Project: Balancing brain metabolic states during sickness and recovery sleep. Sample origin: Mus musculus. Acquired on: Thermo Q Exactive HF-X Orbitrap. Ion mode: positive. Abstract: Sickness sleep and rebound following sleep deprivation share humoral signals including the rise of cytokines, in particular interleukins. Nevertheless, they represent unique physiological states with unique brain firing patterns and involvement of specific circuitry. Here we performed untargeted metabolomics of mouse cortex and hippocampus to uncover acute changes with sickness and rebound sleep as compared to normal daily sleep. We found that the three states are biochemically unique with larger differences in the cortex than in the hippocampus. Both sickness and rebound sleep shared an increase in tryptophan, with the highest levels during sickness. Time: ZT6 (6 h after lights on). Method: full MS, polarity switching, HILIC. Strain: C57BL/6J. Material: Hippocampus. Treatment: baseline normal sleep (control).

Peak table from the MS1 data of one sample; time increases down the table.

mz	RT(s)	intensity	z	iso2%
162.0760	452	4.0e5	-	-
228.0863	452	3.1e5	-	-
146.0599	452	2.9e5	-	-
204.0978	452	2.9e5	-	-
189.1231	454	2.8e6	1	-
212.0887	454	1.0e6	-	-
786.1627	454	7.3e5	1	-
302.0993	454	4.0e5	-	-
221.0183	454	3.1e5	-	-
391.9598	454	3.0e5	-	-
247.1649	455	3.9e6	1	-
135.1014	455	3.0e6	-	-
192.0500	455	2.5e6	1	-
250.0506	455	7.5e5	-	-
306.0803	455	3.9e5	-	-
203.0523	456	1.6e6	-	-
84.0807	456	3.6e5	-	-
143.0814	457	1.3e6	-	-
158.0923	457	3.4e5	-	-
161.0921	458	4.6e6	-	-
162.1078	458	3.4e6	-	-
162.0765	458	8.4e5	-	-
247.1286	458	5.0e5	-	-
463.1454	458	4.8e5	-	-
165.0543	459	4.5e6	-	-
162.1285	459	4.4e6	-	-
162.1071	459	2.0e6	-	-
198.0970	459	9.1e5	-	-
180.0865	459	8.6e5	-	-
85.0283	459	7.3e5	-	-
215.1640	459	5.6e5	-	-
127.0389	459	3.6e5	-	-
174.0847	460	5.6e6	-	-
162.1162	460	5.0e6	1	81
162.1154	460	4.7e6	1	87
162.1186	460	1.1e6	-	-
162.1230	460	9.6e5	-	-
162.1028	460	8.1e5	-	-
190.0820	460	5.8e5	-	-
176.0916	460	4.7e5	-	-
161.5136	460	4.3e5	-	-
157.1222	460	4.3e5	-	-
225.1311	460	4.1e5	-	-
133.0606	460	3.8e5	-	-
429.0880	460	3.3e5	-	-
219.0974	460	3.1e5	-	-
138.0823	461	6.2e6	-	-
124.0868	461	4.6e6	-	-
144.0654	461	4.1e6	-	-
130.0674	461	3.4e6	-	-
102.0912	461	1.9e6	-	-
202.1799	461	1.7e6	1	-
173.0207	461	8.1e5	-	-
171.1378	461	4.3e5	-	-
350.1204	461	3.6e5	-	-
167.0611	463	5.9e6	1	-
163.1094	463	2.3e6	-	-
428.1309	463	1.6e6	1	-
269.0391	463	1.5e6	-	-
139.1117	463	9.6e5	-	-
118.0650	463	6.9e5	-	-
97.0558	463	4.9e5	-	-
183.0780	463	3.9e5	-	-
106.0862	463	3.0e5	-	-
123.0439	464	5.8e6	1	-
119.0490	464	3.2e6	1	-
130.0498	464	2.6e6	1	-
147.0439	464	2.3e6	1	-
134.0810	464	1.4e6	-	-
121.0557	464	1.4e6	-	-
103.0389	464	1.3e6	-	-
149.0507	464	1.2e6	-	-
212.0896	464	1.2e6	-	-
438.1580	464	1.2e6	-	-
95.0490	464	1.1e6	-	-
212.0698	464	1.0e6	-	-
393.1682	464	6.6e5	-	-
430.1373	464	6.3e5	-	-
162.7140	464	5.8e5	-	-
161.5139	464	5.1e5	-	-
182.0759	464	5.1e5	-	-
121.0646	464	5.1e5	-	-
194.1124	464	4.4e5	-	-
325.0345	464	4.2e5	-	-
140.0107	464	3.4e5	-	-
395.1751	464	2.9e5	-	-
191.1048	465	4.3e6	-	-
224.1278	465	3.0e6	-	-
125.0507	465	2.6e6	-	-
91.0541	465	2.2e6	1	-
98.9841	465	2.1e6	-	-
172.1694	465	1.8e6	1	-
275.1344	465	1.5e6	1	-
162.1208	465	1.1e6	-	-
93.0609	465	7.8e5	-	-
219.1337	465	6.6e5	-	-
182.0612	465	5.7e5	-	-
151.0963	465	5.4e5	-	-
196.0801	465	4.5e5	-	-
365.1611	465	4.4e5	-	-
139.0857	465	4.3e5	-	-
120.0717	465	4.0e5	-	-
363.1544	465	3.9e5	-	-
419.3149	465	3.0e5	-	-
160.1167	465	2.9e5	-	-
130.0674	466	4.2e6	-	-
127.0759	466	2.1e6	-	-
156.0741	466	1.9e6	-	-
98.0776	466	1.2e6	-	-
101.0692	466	8.3e5	-	-
315.1578	466	8.0e5	1	-
115.0865	466	7.6e5	-	-
403.1955	466	7.4e5	-	-
182.0858	466	5.6e5	-	-
279.1182	466	5.0e5	-	-
182.1005	466	4.9e5	-	-
373.1816	466	4.2e5	-	-
109.0647	466	3.1e5	-	-
147.1208	467	4.6e6	1	-
84.0443	467	8.2e5	-	-
192.1292	467	5.5e5	-	-
192.1128	467	5.3e5	-	-
213.0919	467	5.3e5	-	-
383.2090	467	4.0e5	-	-
191.1108	467	4.0e5	-	-
184.1080	467	3.1e5	-	-
276.1437	468	3.1e6	1	-
116.1433	468	3.5e5	-	-
128.1069	469	4.9e6	-	-
124.0869	469	4.5e6	-	-
166.0531	469	2.6e6	-	-
134.1174	469	8.6e5	-	-
344.0904	469	5.1e5	-	-
87.0440	469	4.7e5	-	-
101.0709	469	4.3e5	-	-
146.1319	469	3.3e5	-	-
172.0669	470	4.6e6	-	-
130.1589	470	2.8e6	1	-
144.1018	472	5.1e5	-	-
212.1217	472	4.3e5	-	-
90.0913	473	1.2e6	-	-
130.1590	474	2.3e6	-	-
148.0967	474	9.4e5	-	-
262.1281	474	6.8e5	-	-
234.0767	475	2.7e6	-	-
217.1544	475	7.0e5	-	-
201.0156	475	4.8e5	-	-
205.0682	478	3.4e6	1	-
183.0863	478	2.4e6	-	-
246.1445	478	8.1e5	-	-
200.1127	478	6.1e5	-	-
129.0545	478	5.6e5	-	-
165.0756	478	4.1e5	-	-
147.0651	478	3.6e5	-	-
212.0902	479	9.3e5	-	-
70.0651	479	3.4e5	-	-
378.1501	479	3.2e5	-	-
282.1193	481	4.6e6	1	-
220.1904	481	9.8e5	1	-
150.0774	481	6.0e5	-	-
219.0974	481	4.1e5	-	-
277.0888	481	2.9e5	-	-
128.1069	482	4.4e6	-	-
248.1125	482	1.2e6	1	-
180.0865	482	4.0e5	-	-
158.0811	482	3.3e5	-	-
358.1702	482	3.0e5	-	-
350.1011	483	9.3e5	1	-
272.1336	483	3.7e5	-	-
86.0599	484	1.5e6	-	-
332.0753	484	3.1e5	-	-
413.1759	486	2.9e6	1	-
322.1062	486	2.5e6	1	-
121.0283	486	1.4e6	1	-
256.0812	486	1.1e6	1	-
197.0444	486	6.6e5	-	-
112.0756	486	5.6e5	-	-
151.0389	486	4.2e5	-	-
196.0603	486	3.8e5	-	-
203.1389	486	3.4e5	-	-
215.0545	486	3.2e5	-	-
167.0338	486	3.0e5	-	-
77.5268	486	2.9e5	-	-
232.0813	486	2.9e5	-	-
348.0686	487	1.7e6	-	-
641.2002	487	1.2e6	1	-
314.0841	487	1.1e6	1	-
423.1821	487	9.3e5	-	-
543.1821	487	7.2e5	1	-
214.0706	487	4.8e5	-	-
250.0919	487	3.8e5	-	-
414.0866	487	2.9e5	-	-
124.0869	489	4.5e6	-	-
125.0709	489	2.5e6	-	-
132.0654	489	5.8e5	-	-
395.1654	489	4.1e5	-	-
209.0766	489	2.9e5	-	-
146.9802	490	6.9e5	-	-
261.1189	490	3.8e5	-	-
176.1280	491	4.7e5	-	-
144.9821	492	1.6e6	-	-
362.1009	492	5.2e5	-	-
86.0599	493	1.5e6	-	-
176.0916	493	1.2e6	-	-
120.0654	494	4.9e6	-	-
210.0608	494	3.2e6	1	-
308.0906	494	2.6e6	-	-
90.0549	494	9.1e5	-	-
148.0603	494	5.9e5	-	-
385.1282	495	2.6e6	1	4
174.0396	495	1.8e6	1	-
384.1494	495	3.0e5	-	-
132.1018	496	4.6e6	1	-
170.0923	496	4.3e6	1	-
263.0734	496	3.5e6	1	6
134.0811	496	2.0e6	1	-
364.1166	496	1.5e6	-	-
193.9977	496	9.0e5	-	-
146.0447	496	3.5e5	-	-
279.0472	496	2.9e5	-	-
212.1028	498	5.0e5	-	-
111.0440	498	4.4e5	-	-
240.1075	498	3.5e5	-	-
135.1014	499	2.8e6	-	-
176.9711	499	2.7e6	-	-
290.1341	499	1.7e6	1	-
118.1226	499	1.2e6	-	-
187.0600	499	1.2e6	-	-
97.0284	499	8.5e5	-	-
223.0810	499	7.8e5	-	-
169.0494	499	7.2e5	-	-
298.0391	499	6.9e5	-	-
233.1493	499	5.4e5	-	-
263.0021	499	3.8e5	-	-
346.1061	499	3.6e5	-	-
205.0706	499	3.4e5	-	-
376.0164	499	3.3e5	-	-
78.0671	500	1.2e6	-	-
120.0753	500	1.1e6	-	-
199.0211	500	7.2e5	-	-
168.0766	500	6.3e5	-	-
198.9530	500	5.2e5	-	-
378.0830	500	3.7e5	-	-
255.0162	500	3.5e5	-	-
574.0936	501	1.9e6	1	-
212.0900	501	1.2e6	-	-
212.0888	501	1.1e6	-	-
120.0625	501	8.4e5	-	-
383.0386	501	6.7e5	-	-
215.0940	501	5.3e5	-	-
360.0602	501	3.3e5	-	-
85.0283	501	3.2e5	-	-
265.0849	502	3.0e6	1	-
361.0566	502	1.1e6	-	-
360.1494	502	1.1e6	1	-
480.1147	502	1.0e6	-	-
622.7869	502	6.4e5	2	-
304.0828	502	5.6e5	-	-
124.0726	503	2.3e6	-	-
148.0038	503	2.2e6	-	-
78.0671	503	2.2e6	-	-
296.0971	503	2.2e6	1	-
84.0443	503	9.3e5	-	-
203.1389	503	7.0e5	-	-
124.0789	503	7.0e5	-	-
301.9854	503	3.9e5	-	-
309.0938	503	3.7e5	-	-
304.1497	503	3.1e5	-	-
284.0795	503	3.1e5	-	-
107.0653	504	5.1e6	-	-
245.0799	504	2.1e6	-	-
95.0127	504	1.5e6	-	-
141.0181	504	9.9e5	-	-
213.0946	504	9.0e5	-	-
523.0473	504	7.5e5	-	-
129.0181	504	6.8e5	-	-
398.0325	504	5.7e5	-	-
301.1076	504	3.9e5	-	-
241.1292	505	2.9e6	-	-
194.0658	505	2.6e6	-	-
120.0550	505	1.6e6	-	-
212.1009	505	1.2e6	-	-
773.0759	505	8.7e5	-	-
276.1914	505	8.0e5	-	-
495.1089	505	6.7e5	-	-
250.0904	505	4.1e5	-	-
405.5695	505	3.9e5	-	-
198.0971	505	3.3e5	-	-
120.0724	505	3.3e5	-	-
620.1235	506	6.4e5	-	-
195.1226	506	3.7e5	-	-
250.0852	506	3.2e5	-	-
351.1578	506	2.9e5	-	-
170.0575	508	5.8e6	-	-
810.1316	508	6.1e5	-	-
205.1182	508	4.3e5	-	-
88.1120	508	3.4e5	-	-
126.0327	509	5.6e6	-	-
191.1024	509	4.8e6	-	-
442.1273	509	2.0e6	-	-
752.0928	509	9.0e5	-	-
688.5866	510	1.3e6	1	-
83.0603	510	1.0e6	-	-
634.5929	510	8.8e5	-	-
258.1308	511	3.0e6	-	-
86.0961	511	1.5e6	-	-
813.6009	511	9.0e5	-	-
814.5996	511	8.3e5	-	-
71.0717	511	5.9e5	-	-
258.0972	512	4.4e6	-	-
751.0937	512	2.6e6	-	-
258.0807	512	1.9e6	-	-
445.1192	513	1.3e6	-	-
252.0360	513	1.2e6	-	-
108.0112	514	5.4e6	-	-
336.0866	514	3.9e6	-	-
127.0188	514	3.6e6	-	-
518.0914	514	2.0e6	-	-
145.0440	514	1.9e6	-	-
628.0749	514	1.8e6	-	-
259.0787	514	1.8e6	-	-
233.1129	514	1.4e6	-	-
378.0462	514	1.4e6	-	-
125.6113	514	6.8e5	-	-
515.2121	515	5.7e6	1	-
126.0108	515	5.3e6	-	-
361.0868	515	4.6e6	-	-
98.9840	515	4.2e6	-	-
283.1093	515	3.9e6	-	-
256.9081	515	3.1e6	-	-
259.3195	515	2.9e6	-	-
876.1079	515	2.4e6	1	22
393.0768	515	2.4e6	-	-
174.0871	515	2.0e6	-	-
126.0257	515	2.0e6	-	-
126.0096	515	1.8e6	-	-
126.0159	515	1.5e6	-	-
469.1970	515	1.3e6	-	-
126.4342	515	8.8e5	-	-
938.6155	515	8.5e5	-	-
166.0621	515	7.2e5	-	-
169.0441	515	5.9e5	-	-
126.0247	517	5.9e6	-	-
133.0735	517	4.8e6	-	-
261.6042	517	3.9e6	-	-
126.0267	517	2.1e6	-	-
627.0799	517	1.3e6	-	-
240.0991	517	1.2e6	-	-
71.0726	517	5.8e5	-	-
87.0786	520	1.6e6	-	-
72.0549	520	1.5e6	-	-
230.0955	521	4.3e6	-	-
215.0695	521	3.5e6	-	-
304.2870	521	8.9e5	-	-
264.1431	525	3.7e6	-	-
65.7858	525	1.7e6	-	-
238.9683	525	1.3e6	-	-
87.0168	525	1.3e6	-	-
479.1388	527	6.3e6	-	-
87.0786	527	2.9e6	-	-
131.6349	527	2.3e6	-	-
132.5204	527	2.1e6	-	-
65.7853	527	2.1e6	-	-
343.1639	528	3.1e6	-	-
263.1110	528	1.0e6	-	-
132.5188	529	6.4e6	-	-
131.6365	529	5.6e6	-	-
91.0582	529	2.8e6	-	-
115.0501	529	2.7e6	-	-
72.0553	529	2.1e6	-	-
348.0168	529	9.9e5	-	-
695.1320	530	4.6e6	-	-
349.0666	530	2.7e6	-	-
87.0160	530	1.7e6	-	-
261.1441	531	3.5e6	-	-
87.0787	531	2.5e6	-	-
129.0678	531	5.1e5	-	-
110.0269	532	1.9e6	-	-
83.0603	533	4.8e6	-	-
255.1448	533	1.8e6	-	-
655.1531	533	1.6e6	-	-
308.0797	534	3.2e6	-	-
308.1332	534	2.4e6	-	-
112.9997	534	2.3e6	-	-
120.0654	534	1.7e6	-	-
233.0587	535	5.6e6	-	-
189.1232	535	3.0e6	-	-
130.0610	535	2.4e6	-	-
524.0569	535	1.6e6	-	-
519.1780	535	1.3e6	-	-
542.0675	537	6.4e6	-	-
77.0212	537	5.1e6	-	-
309.0884	537	4.2e6	-	-
77.0219	537	3.6e6	-	-
162.0217	537	2.8e6	-	-
428.0360	537	2.2e6	-	-
170.0922	537	1.9e6	-	-
100.0214	537	1.6e6	-	-
142.0320	537	1.5e6	-	-
73.7890	537	1.3e6	-	-
